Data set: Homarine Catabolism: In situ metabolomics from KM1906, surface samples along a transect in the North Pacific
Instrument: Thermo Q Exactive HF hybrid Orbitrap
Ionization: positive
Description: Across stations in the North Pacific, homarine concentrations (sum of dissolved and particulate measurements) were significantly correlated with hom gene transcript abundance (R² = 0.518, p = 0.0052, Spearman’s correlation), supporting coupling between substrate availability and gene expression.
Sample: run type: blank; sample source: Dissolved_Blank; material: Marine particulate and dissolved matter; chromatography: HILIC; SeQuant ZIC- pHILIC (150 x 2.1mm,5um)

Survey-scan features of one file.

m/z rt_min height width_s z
97.065 9.46 1.6e4 32 -
219.941 9.46 1.6e4 12 -
351.991 9.47 3.5e4 24 -
60.058 9.47 3.1e4 26 -
96.033 9.47 2.0e4 81 -
154.086 9.47 1.7e4 12 -
198.011 9.49 3.6e4 20 -
520.356 9.49 2.4e4 16 -
283.072 9.49 2.3e4 24 -
156.150 9.49 1.9e4 24 -
342.108 9.49 1.7e4 12 -
140.959 9.50 9.3e4 39 -
165.066 9.50 2.9e4 17 -
128.107 9.50 2.0e4 32 -
169.122 9.50 1.6e4 26 -
96.056 9.52 4.0e4 18 -
84.081 9.52 1.7e4 9 -
112.062 9.53 1.2e5 18 -
232.061 9.53 5.3e4 40 -
276.895 9.53 3.8e4 27 -
120.056 9.53 3.6e4 11 -
85.052 9.53 2.8e4 9 -
260.056 9.53 2.5e4 21 -
336.862 9.53 2.1e4 29 -
73.040 9.53 1.8e4 14 -
153.091 9.57 2.0e4 34 -
144.081 9.57 1.7e4 20 -
148.097 9.58 1.1e5 15 -
126.066 9.58 1.6e4 15 -
106.066 9.58 1.6e4 12 -
120.941 9.60 2.2e4 11 -
146.000 9.60 2.0e4 13 -
227.201 9.61 1.6e4 11 -
189.950 9.63 9.6e4 15 -
191.948 9.63 8.5e4 17 -
166.086 9.63 2.8e4 22 -
170.154 9.65 1.9e4 72 -
174.113 9.65 1.7e4 47 -
186.912 9.65 1.7e4 7 -
73.066 9.65 1.6e4 26 -
117.066 9.66 1.6e4 35 -
357.099 9.68 1.8e4 28 -
135.047 9.69 3.1e4 4 -
210.930 9.69 2.2e4 54 -
179.064 9.69 1.9e4 64 -
261.144 9.69 1.7e4 20 -
224.071 9.69 1.6e4 11 -
268.061 9.73 3.8e4 19 -
183.161 9.73 3.2e4 58 -
116.002 9.73 2.4e4 25 -
122.072 9.73 2.2e4 58 -
107.086 9.73 2.1e4 37 -
160.181 9.73 1.9e4 12 -
193.095 9.73 1.8e4 40 -
290.035 9.73 1.7e4 9 -
151.097 9.73 1.6e4 6 -
89.108 9.74 1.3e5 89 -
227.286 9.74 1.6e4 15 -
205.061 9.76 1.8e4 20 -
92.071 9.76 1.7e4 29 -
274.910 9.77 1.8e4 13 -
128.057 9.79 5.4e4 15 -
155.045 9.79 5.2e4 14 -
212.033 9.79 4.0e4 67 -
223.960 9.80 3.9e4 14 -
97.065 9.80 1.7e4 31 -
209.013 9.80 1.6e4 12 -
187.144 9.82 2.8e4 20 -
153.077 9.82 1.9e4 46 -
125.082 9.82 1.7e4 22 -
157.170 9.82 1.6e4 50 -
154.060 9.82 1.6e4 25 -
294.877 9.83 1.8e4 10 -
135.048 9.85 7.1e4 15 -
270.040 9.87 1.9e4 28 -
167.045 9.88 2.7e4 18 -
164.071 9.90 2.1e4 37 -
380.859 9.90 1.9e4 12 -
114.067 9.90 1.8e4 11 -
155.107 9.90 1.8e4 41 -
680.482 9.90 1.6e4 22 -
430.025 9.93 1.7e4 53 -
213.036 9.94 9.3e4 16 -
88.022 9.94 1.6e4 13 -
102.055 9.94 1.6e4 19 -
165.018 9.96 7.5e4 14 -
204.027 9.96 2.6e4 15 -
227.103 9.96 1.9e4 9 -
153.091 9.96 1.8e4 56 -
357.099 9.96 1.7e4 56 -
116.053 9.96 1.7e4 20 -
475.894 9.96 1.7e4 11 -
360.151 9.96 1.7e4 15 -
128.082 9.96 1.6e4 24 -
188.948 9.96 1.6e4 50 -
152.046 9.98 7.7e4 13 -
182.045 9.98 5.5e4 16 -
253.029 9.98 2.8e4 15 -
164.034 9.98 1.8e4 15 -
129.066 9.99 1.8e4 25 -
208.061 10.01 8.1e4 26 -
230.917 10.01 3.2e4 176 -
109.076 10.01 2.0e4 52 -
129.957 10.01 1.8e4 62 -
226.036 10.02 1.9e4 38 -
176.139 10.02 1.7e4 5 -
556.842 10.04 1.8e4 13 -
479.865 10.04 1.8e4 12 -
246.099 10.04 1.6e4 8 -
146.081 10.05 3.2e4 20 -
147.081 10.05 1.7e4 6 -
166.975 10.07 2.4e4 61 -
105.034 10.07 2.1e4 111 -
252.025 10.07 1.6e4 30 -
196.061 10.08 2.9e4 17 -
206.045 10.08 2.1e4 20 -
256.059 10.10 3.4e4 61 -
260.056 10.10 2.6e4 14 -
259.072 10.10 2.2e4 28 -
232.061 10.12 5.7e4 25 -
216.066 10.12 3.0e4 24 -
158.118 10.12 1.9e4 15 -
101.108 10.13 4.1e4 117 -
162.985 10.13 2.6e4 98 -
223.037 10.13 2.0e4 40 -
106.075 10.16 1.6e4 6 -
399.109 10.18 2.0e4 27 -
298.909 10.18 2.0e4 31 -
275.992 10.19 1.0e5 15 -
205.069 10.19 5.0e4 21 -
136.039 10.19 4.2e4 15 -
291.069 10.19 2.5e4 59 -
156.081 10.21 1.9e4 31 -
219.936 10.21 1.7e4 24 -
92.071 10.21 1.6e4 18 -
204.054 10.23 1.2e5 66 -
266.100 10.23 1.6e4 48 -
294.952 10.24 8.7e4 177 -
108.045 10.24 2.1e4 16 -
227.288 10.24 1.8e4 55 -
128.107 10.24 1.6e4 64 -
288.290 10.26 2.2e4 46 -
352.909 10.26 1.7e4 13 -
115.051 10.26 1.6e4 8 -
160.982 10.27 2.3e4 18 -
182.964 10.27 1.8e4 18 -
116.053 10.27 1.6e4 7 -
109.076 10.27 1.6e4 60 -
140.082 10.29 2.6e4 22 -
356.280 10.29 1.7e4 20 -
304.249 10.29 1.6e4 56 -
278.212 10.29 1.6e4 14 -
188.027 10.30 3.0e4 66 -
188.129 10.30 1.7e4 6 -
556.843 10.32 2.3e4 40 -
95.019 10.32 1.6e4 31 -
140.107 10.33 1.7e4 89 -
140.144 10.33 1.7e4 79 -
246.076 10.33 1.7e4 40 -
194.045 10.35 3.2e4 16 -
107.086 10.35 1.7e4 32 -
60.058 10.37 4.3e4 54 -
296.918 10.37 2.0e4 22 -
208.935 10.38 4.6e4 87 -
245.056 10.38 3.1e4 18 -
117.139 10.41 1.7e4 37 -
222.076 10.41 1.7e4 27 -
210.076 10.43 3.8e4 21 -
340.349 10.43 2.1e4 46 -
310.071 10.43 1.8e4 40 -
475.894 10.43 1.8e4 26 -
156.150 10.43 1.8e4 7 -
257.056 10.43 1.6e4 21 -
184.920 10.44 1.8e4 13 -
134.081 10.44 1.7e4 17 -
290.035 10.44 1.6e4 22 -
186.953 10.46 4.1e4 158 -
155.045 10.46 3.4e4 13 -
126.053 10.46 3.2e4 51 -
422.870 10.46 2.5e4 71 -
142.996 10.46 1.6e4 30 -
318.896 10.47 2.1e4 21 -
164.971 10.47 1.8e4 24 -
352.909 10.47 1.8e4 12 -
141.955 10.49 2.9e4 28 -
174.994 10.49 2.1e4 60 -
239.128 10.49 1.8e4 29 -
196.976 10.49 1.7e4 33 -
250.892 10.50 1.7e4 5 -
155.118 10.50 1.6e4 67 -
183.040 10.52 3.1e4 16 -
234.134 10.52 1.8e4 43 -
369.135 10.52 1.8e4 54 -
456.884 10.52 1.8e4 52 -
321.914 10.52 1.6e4 6 -
334.945 10.52 1.6e4 11 -
374.854 10.52 1.6e4 32 -
97.017 10.54 6.9e4 63 -
193.002 10.54 3.1e4 183 -
214.984 10.54 3.0e4 109 -
